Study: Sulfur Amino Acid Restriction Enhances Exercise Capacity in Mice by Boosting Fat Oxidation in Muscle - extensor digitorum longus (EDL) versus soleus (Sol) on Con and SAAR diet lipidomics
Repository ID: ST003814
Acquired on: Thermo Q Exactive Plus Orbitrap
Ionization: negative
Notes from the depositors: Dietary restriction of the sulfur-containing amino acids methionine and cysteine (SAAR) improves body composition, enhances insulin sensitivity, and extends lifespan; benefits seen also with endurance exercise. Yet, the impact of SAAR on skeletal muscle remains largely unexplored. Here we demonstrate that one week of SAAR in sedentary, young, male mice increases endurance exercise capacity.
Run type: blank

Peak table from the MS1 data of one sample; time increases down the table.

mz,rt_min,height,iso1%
233.861,5.63,2.1e4,-
218.811,5.65,1.6e4,-
264.853,5.68,1.7e4,-
224.993,5.71,1.5e4,-
549.020,5.73,1.3e4,-
232.863,5.78,3.8e4,-
216.810,5.78,1.5e4,-
487.219,5.78,1.4e4,-
493.266,5.81,2.2e4,-
449.240,5.81,1.3e4,-
217.103,5.84,4.2e4,-
233.088,5.84,3.4e4,-
531.246,5.84,1.7e4,-
509.261,5.84,1.6e4,-
405.214,5.84,1.5e4,-
395.208,5.84,1.2e4,-
563.307,5.86,1.3e4,-
377.219,5.89,1.7e4,-
361.224,5.89,1.7e4,-
457.209,5.89,1.6e4,-
488.259,5.91,1.2e4,-
446.212,5.94,1.4e4,-
298.130,5.94,1.4e4,-
589.469,5.96,2.5e4,-
462.244,5.96,2.4e4,-
589.288,5.96,2.4e4,-
303.182,5.96,1.2e4,-
551.271,5.96,1.2e4,-
208.098,5.96,1.1e4,-
396.982,5.99,1.2e4,-
645.313,5.99,1.1e4,-
477.198,6.01,2.7e4,-
649.490,6.01,1.9e4,-
427.198,6.01,1.5e4,-
295.119,6.01,1.5e4,-
383.170,6.04,1.6e4,-
507.281,6.04,1.5e4,-
208.062,6.04,1.4e4,-
559.277,6.06,2.4e4,-
677.341,6.06,1.6e4,-
619.335,6.09,1.9e4,-
397.187,6.09,1.8e4,-
490.238,6.09,1.3e4,-
691.355,6.09,1.2e4,-
230.986,6.11,5.8e4,-
431.229,6.11,4.7e4,-
216.132,6.11,2.4e4,-
663.325,6.11,2.2e4,-
501.235,6.11,2.0e4,-
421.187,6.11,1.7e4,-
635.330,6.11,1.6e4,-
240.161,6.11,1.6e4,-
483.260,6.11,1.5e4,-
222.077,6.11,1.4e4,-
504.254,6.11,1.4e4,-
629.318,6.11,1.4e4,-
485.240,6.14,2.5e4,-
563.272,6.14,2.2e4,-
441.214,6.14,1.8e4,-
593.318,6.14,1.3e4,-
587.272,6.14,1.2e4,-
520.285,6.16,2.2e4,-
419.266,6.16,2.1e4,-
476.259,6.16,1.9e4,-
324.180,6.16,1.9e4,-
233.092,6.16,1.7e4,-
405.015,6.16,1.6e4,-
403.018,6.16,1.5e4,-
527.249,6.16,1.4e4,-
603.448,6.19,2.0e4,-
339.145,6.19,2.0e4,-
491.287,6.19,1.8e4,-
619.261,6.19,1.7e4,-
207.066,6.19,1.4e4,-
460.264,6.19,1.2e4,-
545.297,6.21,3.0e4,-
545.261,6.21,2.5e4,-
478.217,6.21,2.5e4,-
661.345,6.21,2.0e4,-
585.291,6.21,1.8e4,-
563.308,6.21,1.7e4,-
264.159,6.21,1.6e4,-
313.145,6.21,1.5e4,-
423.112,6.21,1.4e4,-
331.846,6.21,1.4e4,-
615.303,6.21,1.2e4,-
227.108,6.21,1.2e4,-
529.266,6.24,2.9e4,-
225.077,6.24,1.4e4,-
398.982,6.24,1.1e4,-
221.082,6.26,3.7e4,-
605.283,6.26,2.4e4,-
619.298,6.26,2.0e4,-
425.219,6.26,1.6e4,-
535.313,6.26,1.5e4,-
345.229,6.29,2.8e4,-
705.299,6.29,2.2e4,-
329.849,6.29,1.6e4,-
440.138,6.31,3.0e4,-
475.219,6.31,1.9e4,-
